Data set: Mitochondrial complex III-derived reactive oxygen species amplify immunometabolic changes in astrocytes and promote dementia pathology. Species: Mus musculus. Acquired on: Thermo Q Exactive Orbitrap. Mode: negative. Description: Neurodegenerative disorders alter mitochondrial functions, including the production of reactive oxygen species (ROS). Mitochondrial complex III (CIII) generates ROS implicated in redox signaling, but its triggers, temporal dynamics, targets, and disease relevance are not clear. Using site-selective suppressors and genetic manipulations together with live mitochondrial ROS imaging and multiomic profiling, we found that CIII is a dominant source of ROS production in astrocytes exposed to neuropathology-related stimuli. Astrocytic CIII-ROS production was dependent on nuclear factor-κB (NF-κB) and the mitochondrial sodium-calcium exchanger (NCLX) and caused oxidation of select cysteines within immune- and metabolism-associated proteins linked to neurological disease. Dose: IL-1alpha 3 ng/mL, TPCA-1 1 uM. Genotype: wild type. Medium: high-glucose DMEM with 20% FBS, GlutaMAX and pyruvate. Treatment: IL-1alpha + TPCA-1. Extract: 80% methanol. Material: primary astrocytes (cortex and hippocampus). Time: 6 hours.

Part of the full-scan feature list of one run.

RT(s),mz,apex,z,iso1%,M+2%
842,303.083,3.8e5,1,12,-
842,274.872,2.0e5,-,-,-
842,401.060,1.9e5,1,13,-
842,538.109,1.1e5,1,25,-
842,283.264,8.7e4,-,-,-
842,285.072,7.0e4,-,-,-
842,275.088,4.0e4,-,-,-
843,588.074,1.5e5,-,-,-
843,195.906,9.1e4,-,-,-
843,272.883,6.9e4,-,-,-
843,238.910,4.1e4,-,-,-
843,176.944,4.0e4,-,-,-
843,296.869,3.7e4,-,-,-
845,356.861,7.9e4,-,-,-
845,165.040,6.7e4,-,-,-
845,122.033,3.5e4,-,-,-
846,394.846,7.9e4,-,-,-
846,456.832,4.2e4,-,-,-
847,314.880,3.3e5,-,-,-
847,640.140,2.1e5,1,21,-
847,208.934,1.1e5,-,-,-
847,209.030,1.1e5,-,-,-
847,434.851,1.1e5,-,-,-
847,242.007,8.6e4,-,-,-
847,396.895,6.8e4,-,-,-
847,330.901,6.5e4,-,-,-
847,280.909,5.7e4,-,-,-
847,276.895,5.6e4,-,-,-
847,272.924,5.6e4,-,-,-
847,315.879,4.3e4,-,-,-
847,253.924,3.5e4,-,-,-
848,252.924,2.9e5,-,-,-
848,238.981,2.0e5,1,14,-
848,336.887,1.9e5,-,-,-
848,234.913,1.4e5,-,-,-
848,298.931,1.1e5,-,-,-
848,260.975,8.4e4,-,-,-
848,312.891,7.2e4,-,-,-
848,456.847,4.0e4,-,-,-
848,332.890,3.8e4,-,-,-
848,374.913,3.4e4,-,-,-
848,374.986,3.4e4,-,-,-
848,130.014,3.4e4,-,-,-
848,192.911,3.3e4,-,-,-
848,269.941,3.2e4,-,-,-
850,450.981,1.1e5,-,-,-
850,175.998,7.1e4,-,-,-
850,175.946,5.6e4,-,-,-
850,200.944,5.1e4,-,-,-
850,232.902,4.7e4,-,-,-
850,374.846,4.5e4,-,-,-
850,137.940,4.2e4,-,-,-
850,210.931,4.1e4,-,-,-
850,570.941,3.8e4,-,-,-
850,275.872,3.7e4,-,-,-
851,198.918,1.9e5,-,-,-
851,261.072,1.7e5,-,-,-
851,271.057,1.3e5,-,-,-
851,260.963,7.8e4,-,-,-
851,387.045,7.6e4,-,-,-
852,276.937,1.6e5,-,-,-
852,298.919,7.4e4,-,-,-
852,154.928,6.5e4,-,-,-
852,410.880,5.1e4,-,-,-
854,205.035,1.5e5,-,-,-
855,247.057,2.6e5,-,-,-
855,535.084,9.7e4,2,37,-
855,457.050,9.1e4,-,-,-
855,229.046,7.4e4,-,-,-
855,228.921,6.2e4,-,-,-
855,384.886,4.6e4,-,-,-
856,264.951,3.2e5,-,-,-
856,352.968,1.9e5,-,-,-
856,322.929,1.7e5,-,-,-
856,186.965,9.5e4,-,-,-
856,139.040,4.3e4,-,-,-
856,384.910,3.9e4,-,-,-
858,387.034,7.2e4,-,-,-
858,263.958,5.8e4,-,-,-
858,156.936,5.2e4,-,-,-
858,288.950,4.6e4,-,-,-
858,98.967,4.1e4,-,-,-
859,88.988,4.0e5,-,-,-
859,624.888,8.5e4,1,24,-
859,286.934,4.9e4,-,-,-
859,96.965,4.4e4,-,-,-
859,166.982,3.8e4,-,-,-
860,314.895,1.9e5,-,-,-
860,300.950,1.7e5,2,24,-
860,148.964,1.6e5,-,-,-
860,394.924,1.3e5,-,-,-
860,246.941,1.1e5,-,-,-
860,138.980,6.5e4,-,-,-
860,376.913,5.6e4,-,-,-
860,173.082,4.4e4,-,-,-
860,96.956,4.2e4,-,-,-
860,210.972,3.7e4,-,-,-
861,198.908,5.3e4,-,-,-
861,267.900,5.2e4,-,-,-
861,286.924,4.8e4,-,-,-
863,701.882,5.1e4,-,-,-
863,412.860,4.8e4,-,-,-
863,306.898,3.6e4,-,-,-
863,344.877,3.5e4,-,-,-
863,116.934,3.2e4,-,-,-
864,324.909,2.0e5,-,-,-
864,442.016,1.5e5,-,-,-
864,178.922,8.2e4,-,-,-
864,586.933,7.5e4,-,-,-
864,299.955,4.6e4,-,-,-
865,115.040,3.6e5,-,-,-
865,252.960,3.3e5,-,-,-
865,602.904,2.5e5,1,22,21
865,282.970,2.2e5,-,-,-
865,194.916,1.9e5,-,-,-
865,342.919,8.0e4,-,-,-
865,269.950,7.6e4,-,-,-
865,246.931,7.4e4,-,-,-
865,275.017,6.8e4,-,-,-
865,187.025,4.8e4,-,-,-
865,274.964,3.8e4,-,-,-
867,402.994,4.1e5,1,12,-
867,700.880,1.8e5,-,-,-
867,96.957,1.0e5,-,-,-
867,276.927,7.7e4,-,-,-
867,412.850,7.5e4,-,-,-
867,240.977,6.6e4,-,-,-
867,722.861,5.9e4,-,-,-
867,96.963,5.9e4,-,-,-
867,504.944,5.5e4,-,-,-
867,493.945,4.4e4,-,-,-
867,702.877,3.7e4,-,-,-
867,273.001,3.4e4,-,-,-
868,111.020,2.6e5,-,-,-
868,97.959,1.3e5,-,-,-
868,178.950,9.8e4,-,-,-
868,232.883,8.0e4,-,-,-
868,580.927,4.6e4,-,-,-
868,270.948,4.4e4,-,-,-
868,820.826,4.4e4,-,-,-
868,218.913,3.6e4,-,-,-
868,434.833,3.3e4,-,-,-
868,372.984,3.2e4,-,-,-
869,176.917,3.7e5,-,-,-
869,336.858,2.0e5,-,-,-
869,118.942,1.2e5,-,-,-
869,386.094,4.6e4,-,-,-
869,198.927,4.6e4,-,-,-
869,79.957,4.6e4,-,-,-
869,276.918,4.5e4,-,-,-
870,314.876,1.5e5,-,-,-
870,254.894,1.0e5,-,-,-
870,259.839,7.8e4,-,-,-
870,314.864,7.1e4,-,-,-
870,178.963,5.8e4,-,-,-
870,412.839,4.8e4,-,-,-
870,236.883,4.6e4,-,-,-
870,414.837,4.2e4,-,-,-
870,87.045,3.6e4,-,-,-
870,798.852,3.4e4,-,-,-
870,334.870,3.3e4,-,-,-
872,218.905,1.4e5,-,-,-
872,276.842,9.3e4,-,-,-
872,336.867,9.1e4,-,-,-
872,197.885,6.8e4,-,-,-
872,178.912,3.9e4,-,-,-
872,238.972,3.9e4,-,-,-
872,179.046,3.2e4,-,-,-
872,161.035,3.2e4,-,-,-
873,175.937,7.8e4,-,-,-
874,252.914,1.8e5,-,-,-
874,579.943,4.6e4,-,-,-
874,298.953,3.8e4,-,-,-
874,298.909,3.4e4,-,-,-
874,238.891,3.4e4,-,-,-
875,216.918,3.6e5,-,-,-
875,254.903,3.4e5,-,-,-
875,218.944,1.1e5,-,-,-
875,238.901,5.2e4,-,-,-
875,236.893,4.0e4,-,-,-
875,217.948,3.5e4,-,-,-
877,270.925,2.0e5,-,-,-
877,272.914,1.6e5,-,-,-
877,348.902,6.0e4,-,-,-
877,404.043,5.0e4,-,-,-
877,352.958,4.3e4,-,-,-
877,434.842,3.6e4,-,-,-
877,332.881,3.3e4,-,-,-
877,196.940,3.2e4,-,-,-
878,138.970,3.9e5,-,-,-
878,200.986,2.7e5,1,7,-
878,282.479,2.3e5,-,-,-
878,336.877,6.8e4,-,-,-
878,227.202,3.5e4,-,-,-
879,251.469,3.8e5,2,17,-
879,288.987,3.7e5,1,9,-
879,503.959,5.7e4,-,-,-
879,359.002,5.0e4,-,-,-
879,274.472,4.2e4,-,-,-
879,252.468,3.6e4,-,-,-
